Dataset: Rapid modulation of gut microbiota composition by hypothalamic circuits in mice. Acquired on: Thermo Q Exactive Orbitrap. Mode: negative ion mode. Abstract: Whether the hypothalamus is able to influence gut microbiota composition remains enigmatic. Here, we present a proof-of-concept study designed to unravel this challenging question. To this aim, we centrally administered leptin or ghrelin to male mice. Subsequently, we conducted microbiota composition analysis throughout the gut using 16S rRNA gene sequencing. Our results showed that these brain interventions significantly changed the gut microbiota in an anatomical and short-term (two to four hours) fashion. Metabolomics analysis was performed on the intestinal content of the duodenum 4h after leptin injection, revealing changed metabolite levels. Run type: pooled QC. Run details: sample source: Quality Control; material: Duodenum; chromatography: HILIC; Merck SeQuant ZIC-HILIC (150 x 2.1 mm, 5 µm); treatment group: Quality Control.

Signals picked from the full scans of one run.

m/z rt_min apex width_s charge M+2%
162.9835 18.39 1.0e5 58 - -
182.8976 18.39 3.6e4 32 - -
125.0367 18.39 3.0e4 29 - -
246.1459 18.44 8.2e5 13 - -
309.1415 18.44 1.2e5 10 - -
314.1332 18.44 1.1e5 13 - -
331.1231 18.44 8.9e4 13 - -
327.0946 18.44 2.9e4 35 - -
124.0415 18.44 2.8e4 35 - -
570.2280 18.50 8.4e4 26 - -
244.9855 18.50 3.7e4 32 - -
202.1204 18.55 1.5e5 16 - -
153.0317 18.55 3.1e4 32 - -
260.1360 18.60 2.5e5 13 - -
229.0059 18.60 7.5e4 23 - -
136.0528 18.60 3.0e4 32 - -
159.9730 18.66 1.2e5 206 - -
157.0378 18.66 3.1e4 32 - -
142.9972 18.66 3.1e4 29 - -
197.0674 18.66 2.6e4 13 - -
90.9821 18.71 4.1e5 26 - -
259.1408 18.71 1.1e5 13 - -
91.0220 18.71 7.2e4 45 - -
129.0318 18.71 4.4e4 26 - -
172.9422 18.71 2.7e4 26 - -
216.1356 18.76 7.2e4 19 - -
273.1564 18.76 6.1e4 13 - -
306.0764 18.76 2.9e4 23 - -
91.0274 18.82 4.1e5 45 - -
236.9535 18.82 7.5e4 154 - -
135.9722 18.82 5.0e4 74 - -
62.9853 18.82 4.3e4 58 - -
90.9856 18.87 7.6e4 55 - -
117.0571 18.87 7.5e4 248 - -
453.2860 18.87 3.9e4 29 - -
159.0674 18.87 3.1e4 26 - -
75.0090 18.92 4.7e5 293 - -
232.1305 18.92 3.1e5 13 - -
403.3065 18.92 3.1e4 29 - -
260.9158 18.92 2.9e4 29 - -
163.8738 18.98 4.3e4 16 - -
255.8220 19.09 5.2e4 97 - -
235.9264 19.09 4.4e4 54 - -
204.9250 19.09 3.5e4 16 - -
91.0975 19.14 3.7e4 45 - -
91.9907 19.19 8.1e4 35 - -
114.9911 19.19 5.0e4 109 - -
158.9920 19.19 4.4e4 51 - -
135.9220 19.19 3.5e4 19 - -
90.9811 19.25 4.3e5 64 - -
88.0045 19.25 6.4e4 67 - -
134.0189 19.25 3.5e4 19 - -
91.0280 19.30 4.2e5 39 - -
170.8342 19.30 3.0e5 22 - -
168.8372 19.30 1.9e5 19 - -
83.0256 19.30 1.9e5 360 - -
197.8528 19.30 1.1e5 29 - -
199.8507 19.30 7.1e4 16 - -
174.8296 19.30 6.4e4 26 - -
124.0415 19.30 3.9e4 48 - -
400.2788 19.30 3.4e4 48 - -
172.8310 19.35 1.4e5 22 - -
195.8558 19.35 1.1e5 22 - -
240.9110 19.35 9.5e4 113 - -
182.9971 19.35 9.3e4 97 - -
94.0121 19.35 7.5e4 322 - -
159.9874 19.35 4.9e4 77 - -
145.9509 19.35 4.6e4 106 - -
136.9110 19.35 4.5e4 64 - -
346.0560 19.35 4.5e4 61 - -
143.0725 19.35 4.4e4 35 - -
142.9973 19.35 4.1e4 61 - -
134.0009 19.35 3.2e4 32 - -
129.0570 19.41 2.4e5 524 - -
174.0029 19.41 2.3e5 109 - -
103.0410 19.41 1.3e5 460 - -
163.8739 19.41 5.2e4 68 - -
116.9085 19.41 4.4e4 77 - -
91.0281 19.46 4.0e5 22 - -
157.0128 19.46 2.4e5 151 - -
248.8871 19.46 5.0e4 161 - -
264.9342 19.46 4.0e4 74 - -
154.9972 19.46 3.9e4 55 - -
238.9319 19.46 3.8e4 19 - -
295.2278 19.46 3.3e4 29 - -
143.8662 19.51 8.4e4 87 - -
327.0946 19.51 2.9e4 13 - -
68.9958 19.57 3.9e5 16 - -
158.0581 19.57 1.6e5 132 - -
122.0260 19.57 1.5e5 360 - -
182.9977 19.57 9.2e4 135 - -
181.9481 19.57 6.1e4 180 - -
265.9504 19.57 5.7e4 109 - -
122.8955 19.62 1.2e5 68 - -
182.8975 19.62 4.4e4 132 - -
128.8793 19.62 4.1e4 58 - -
194.0829 19.62 3.8e4 35 - -
153.0317 19.62 3.2e4 45 - -
191.8560 19.67 5.3e5 93 - -
241.8992 19.67 4.3e5 71 - -
